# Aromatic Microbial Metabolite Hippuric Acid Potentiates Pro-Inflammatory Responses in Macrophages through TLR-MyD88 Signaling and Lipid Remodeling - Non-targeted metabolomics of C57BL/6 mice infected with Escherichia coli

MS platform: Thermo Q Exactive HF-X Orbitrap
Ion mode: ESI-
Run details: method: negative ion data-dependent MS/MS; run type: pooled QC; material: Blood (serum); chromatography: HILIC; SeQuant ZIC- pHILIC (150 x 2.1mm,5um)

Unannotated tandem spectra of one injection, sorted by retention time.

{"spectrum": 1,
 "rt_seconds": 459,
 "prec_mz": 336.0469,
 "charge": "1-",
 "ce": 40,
 "masses": [124.015, 125.020, 167.021, 168.025],
 "heights": [178, 83, 999, 779]}

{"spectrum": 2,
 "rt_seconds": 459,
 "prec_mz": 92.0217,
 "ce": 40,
 "masses": [59.967, 74.991, 75.990, 75.994, 79.053, 92.021],
 "heights": [86, 204, 999, 154, 52, 93]}

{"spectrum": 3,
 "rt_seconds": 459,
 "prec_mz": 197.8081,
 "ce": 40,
 "masses": [78.959, 95.980, 146.083, 160.842, 162.840, 179.892, 197.808],
 "heights": [88, 66, 75, 443, 999, 305, 532]}

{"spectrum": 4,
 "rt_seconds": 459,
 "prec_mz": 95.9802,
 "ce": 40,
 "masses": [77.970, 95.980],
 "heights": [999, 340]}

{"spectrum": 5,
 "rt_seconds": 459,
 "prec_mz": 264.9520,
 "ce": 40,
 "masses": [86.972, 96.960, 107.940, 122.000, 123.934, 125.929, 127.061, 165.006, 166.013, 179.055, 231.021, 246.942, 264.952],
 "heights": [51, 905, 61, 600, 192, 111, 46, 999, 61, 55, 44, 601, 145]}

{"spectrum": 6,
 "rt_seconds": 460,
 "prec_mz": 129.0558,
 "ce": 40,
 "masses": [60.165, 65.112, 86.496, 95.241, 114.536],
 "heights": [895, 799, 929, 999, 879]}

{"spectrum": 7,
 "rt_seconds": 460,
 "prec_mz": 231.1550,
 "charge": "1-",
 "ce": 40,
 "masses": [63.044, 84.979, 97.066, 214.914],
 "heights": [187, 189, 222, 999]}

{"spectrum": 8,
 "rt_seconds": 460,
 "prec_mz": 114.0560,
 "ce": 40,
 "masses": [54.154, 67.045, 97.931, 114.056],
 "heights": [47, 43, 98, 999]}

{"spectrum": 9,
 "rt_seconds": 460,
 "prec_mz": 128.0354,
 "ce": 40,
 "masses": [56.748, 60.133, 83.685, 117.919, 128.035],
 "heights": [181, 181, 154, 216, 999]}

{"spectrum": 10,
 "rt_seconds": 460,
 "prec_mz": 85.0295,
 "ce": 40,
 "masses": [69.024, 85.030],
 "heights": [168, 999]}

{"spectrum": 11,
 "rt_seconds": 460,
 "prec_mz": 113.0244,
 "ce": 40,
 "masses": [68.996, 109.054],
 "heights": [999, 78]}

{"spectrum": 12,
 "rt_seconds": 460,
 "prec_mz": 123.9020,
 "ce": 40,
 "masses": [58.049, 94.030, 95.944, 123.902],
 "heights": [68, 82, 64, 999]}

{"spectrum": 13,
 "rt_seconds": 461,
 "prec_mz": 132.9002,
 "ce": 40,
 "masses": [93.104, 97.931, 132.900],
 "heights": [8, 54, 999]}

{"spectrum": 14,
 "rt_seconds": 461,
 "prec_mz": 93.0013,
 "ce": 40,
 "masses": [65.040, 73.012, 74.991, 76.988, 93.001],
 "heights": [999, 475, 846, 493, 296]}

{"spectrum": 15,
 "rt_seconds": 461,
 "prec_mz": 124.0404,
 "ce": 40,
 "masses": [52.051, 58.065, 71.015, 94.030, 124.040],
 "heights": [406, 451, 422, 434, 999]}

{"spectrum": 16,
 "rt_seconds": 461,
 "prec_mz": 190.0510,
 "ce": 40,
 "masses": [67.036, 99.926, 129.033, 138.852, 159.165, 167.016],
 "heights": [323, 967, 300, 310, 335, 999]}

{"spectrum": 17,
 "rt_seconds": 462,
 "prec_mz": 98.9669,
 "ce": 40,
 "masses": [55.236, 60.993, 72.126, 78.043, 95.890],
 "heights": [807, 999, 754, 720, 802]}

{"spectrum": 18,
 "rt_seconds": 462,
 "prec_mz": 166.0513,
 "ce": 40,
 "masses": [79.957, 80.965, 96.020, 123.008, 124.015, 166.054],
 "heights": [591, 35, 33, 70, 204, 999]}

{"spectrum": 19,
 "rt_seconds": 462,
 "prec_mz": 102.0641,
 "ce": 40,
 "masses": [73.029, 87.103, 89.861, 102.064],
 "heights": [999, 259, 277, 903]}

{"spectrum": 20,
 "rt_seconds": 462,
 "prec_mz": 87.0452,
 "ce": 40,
 "masses": [65.254, 75.312, 78.959, 79.636, 87.045],
 "heights": [38, 40, 132, 37, 999]}

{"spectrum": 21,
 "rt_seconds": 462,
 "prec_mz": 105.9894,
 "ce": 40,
 "masses": [59.762, 59.996, 78.959, 97.782, 105.989],
 "heights": [44, 999, 137, 47, 100]}

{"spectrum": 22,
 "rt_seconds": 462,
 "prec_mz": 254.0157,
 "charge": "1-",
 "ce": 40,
 "masses": [61.988],
 "heights": [999]}

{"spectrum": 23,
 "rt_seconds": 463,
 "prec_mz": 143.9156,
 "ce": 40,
 "masses": [66.908, 67.999, 99.926],
 "heights": [362, 388, 999]}

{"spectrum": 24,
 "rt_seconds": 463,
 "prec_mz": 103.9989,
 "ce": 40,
 "masses": [59.922, 60.975, 89.282, 89.743, 90.063, 99.374],
 "heights": [968, 874, 967, 999, 861, 889]}

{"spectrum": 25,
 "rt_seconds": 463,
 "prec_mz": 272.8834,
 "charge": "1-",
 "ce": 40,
 "masses": [116.929, 272.884],
 "heights": [999, 322]}

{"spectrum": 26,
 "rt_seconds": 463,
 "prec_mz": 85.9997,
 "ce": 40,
 "masses": [54.299, 62.168, 77.286, 86.000],
 "heights": [53, 55, 71, 999]}

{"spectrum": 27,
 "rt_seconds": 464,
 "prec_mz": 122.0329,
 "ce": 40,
 "masses": [50.039, 66.900, 94.030, 98.896, 103.850, 116.872],
 "heights": [668, 727, 999, 890, 796, 724]}

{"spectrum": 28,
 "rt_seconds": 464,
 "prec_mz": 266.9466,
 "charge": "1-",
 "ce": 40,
 "masses": [109.934, 122.000, 125.929, 133.945, 165.006, 166.013, 248.936, 266.947],
 "heights": [105, 580, 135, 66, 999, 80, 747, 174]}

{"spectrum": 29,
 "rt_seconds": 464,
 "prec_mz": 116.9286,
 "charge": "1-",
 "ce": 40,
 "masses": [100.926],
 "heights": [999]}

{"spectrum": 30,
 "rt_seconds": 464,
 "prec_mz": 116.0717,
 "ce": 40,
 "masses": [99.926, 116.072],
 "heights": [999, 512]}

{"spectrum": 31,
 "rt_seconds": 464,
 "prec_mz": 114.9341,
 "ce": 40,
 "masses": [64.933, 97.931, 114.934],
 "heights": [38, 312, 999]}

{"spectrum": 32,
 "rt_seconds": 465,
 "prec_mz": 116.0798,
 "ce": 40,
 "masses": [85.944, 99.926, 116.080],
 "heights": [40, 999, 92]}

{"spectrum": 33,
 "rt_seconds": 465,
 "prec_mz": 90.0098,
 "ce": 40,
 "masses": [57.822, 73.666, 82.757, 90.010],
 "heights": [25, 20, 31, 999]}

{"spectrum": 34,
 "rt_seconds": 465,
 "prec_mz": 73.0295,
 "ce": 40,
 "masses": [56.463, 73.030],
 "heights": [11, 999]}

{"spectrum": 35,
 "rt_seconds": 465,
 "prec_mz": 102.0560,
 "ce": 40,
 "masses": [70.042, 71.032, 73.029, 102.056],
 "heights": [212, 192, 898, 999]}

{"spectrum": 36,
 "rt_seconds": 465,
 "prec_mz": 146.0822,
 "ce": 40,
 "masses": [59.304, 61.075],
 "heights": [999, 843]}

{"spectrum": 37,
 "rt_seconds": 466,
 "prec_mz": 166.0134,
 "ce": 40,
 "masses": [79.957, 80.965, 123.008, 166.013],
 "heights": [999, 62, 114, 137]}

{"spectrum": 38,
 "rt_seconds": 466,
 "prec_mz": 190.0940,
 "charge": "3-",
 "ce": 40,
 "masses": [64.609, 72.683, 75.013, 77.028, 87.009, 99.055, 99.926, 108.221, 113.066, 127.077, 152.663, 167.017, 172.070, 190.094, 208.860, 297.076, 330.240, 523.328],
 "heights": [32, 28, 198, 44, 40, 140, 44, 29, 36, 430, 28, 37, 611, 999, 67, 35, 37, 29]}

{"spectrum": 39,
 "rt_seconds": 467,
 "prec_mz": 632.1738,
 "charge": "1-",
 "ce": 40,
 "masses": [110.901, 133.110, 325.695, 486.185, 570.174, 602.154],
 "heights": [402, 383, 459, 434, 999, 743]}

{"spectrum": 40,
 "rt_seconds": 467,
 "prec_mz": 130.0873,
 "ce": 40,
 "masses": [127.776, 130.087],
 "heights": [187, 999]}

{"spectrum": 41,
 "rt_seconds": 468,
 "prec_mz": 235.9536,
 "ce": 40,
 "masses": [61.988, 191.849, 221.150],
 "heights": [999, 60, 258]}

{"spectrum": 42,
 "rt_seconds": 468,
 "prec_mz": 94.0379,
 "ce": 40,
 "masses": [66.035, 66.043, 75.990, 76.970, 94.038],
 "heights": [50, 36, 24, 297, 999]}

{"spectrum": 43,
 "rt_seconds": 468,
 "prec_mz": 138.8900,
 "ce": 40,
 "masses": [101.924, 109.025, 134.066, 138.889],
 "heights": [77, 116, 43, 999]}

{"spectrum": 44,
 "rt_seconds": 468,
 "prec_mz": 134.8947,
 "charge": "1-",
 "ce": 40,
 "masses": [99.926, 134.895],
 "heights": [51, 999]}

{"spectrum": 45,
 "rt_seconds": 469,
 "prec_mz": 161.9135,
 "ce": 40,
 "masses": [115.921, 161.914],
 "heights": [999, 145]}

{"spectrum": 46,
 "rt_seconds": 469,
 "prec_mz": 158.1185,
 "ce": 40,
 "masses": [61.988, 128.051, 130.066, 158.117],
 "heights": [123, 231, 180, 999]}

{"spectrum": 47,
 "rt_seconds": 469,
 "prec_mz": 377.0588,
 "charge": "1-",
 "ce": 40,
 "masses": [87.009, 116.928, 147.029, 166.055, 167.021, 191.021, 208.173],
 "heights": [456, 999, 248, 279, 389, 250, 189]}

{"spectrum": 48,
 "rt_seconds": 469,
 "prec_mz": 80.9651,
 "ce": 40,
 "masses": [73.081, 78.959, 80.965],
 "heights": [39, 170, 999]}

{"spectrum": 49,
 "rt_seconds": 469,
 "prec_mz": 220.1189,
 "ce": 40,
 "masses": [55.036, 60.993, 61.988, 148.053, 205.123],
 "heights": [41, 204, 215, 257, 999]}

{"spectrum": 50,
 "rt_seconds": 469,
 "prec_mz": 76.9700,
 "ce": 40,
 "masses": [59.967, 59.985, 76.970],
 "heights": [27, 8, 999]}

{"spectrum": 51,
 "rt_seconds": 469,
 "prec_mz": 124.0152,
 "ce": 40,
 "masses": [56.009, 122.017],
 "heights": [999, 993]}

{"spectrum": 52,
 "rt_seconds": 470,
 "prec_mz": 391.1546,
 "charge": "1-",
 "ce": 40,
 "masses": [86.944, 111.079, 119.050, 163.040, 166.054, 180.067, 196.064, 349.063],
 "heights": [44, 50, 98, 160, 372, 999, 63, 51]}

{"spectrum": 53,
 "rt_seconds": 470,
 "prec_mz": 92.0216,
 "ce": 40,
 "masses": [60.967, 74.991, 75.990, 75.994, 92.021],
 "heights": [88, 248, 999, 148, 110]}

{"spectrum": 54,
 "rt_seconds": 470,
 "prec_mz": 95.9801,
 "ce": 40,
 "masses": [77.970, 95.981],
 "heights": [999, 334]}

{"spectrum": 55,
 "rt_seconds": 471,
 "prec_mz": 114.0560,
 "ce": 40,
 "masses": [71.049, 88.965, 97.931, 114.056],
 "heights": [91, 86, 123, 999]}

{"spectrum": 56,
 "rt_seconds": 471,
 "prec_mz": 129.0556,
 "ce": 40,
 "masses": [54.911, 69.787, 107.596, 110.351],
 "heights": [999, 916, 794, 862]}

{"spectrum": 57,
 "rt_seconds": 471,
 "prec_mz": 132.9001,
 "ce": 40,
 "masses": [51.939, 97.931, 132.900],
 "heights": [11, 41, 999]}

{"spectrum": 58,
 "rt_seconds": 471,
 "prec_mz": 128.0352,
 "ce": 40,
 "masses": [50.174, 52.207, 91.244, 118.489, 128.035],
 "heights": [228, 269, 284, 267, 999]}

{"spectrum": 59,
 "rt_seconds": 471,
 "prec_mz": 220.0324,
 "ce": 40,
 "masses": [60.993, 61.988, 99.045, 148.053, 205.123, 205.146],
 "heights": [246, 884, 43, 227, 999, 46]}

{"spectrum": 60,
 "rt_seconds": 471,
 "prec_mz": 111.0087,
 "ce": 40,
 "masses": [55.019, 65.998, 66.040, 72.900, 83.014, 86.931],
 "heights": [296, 999, 303, 290, 306, 284]}
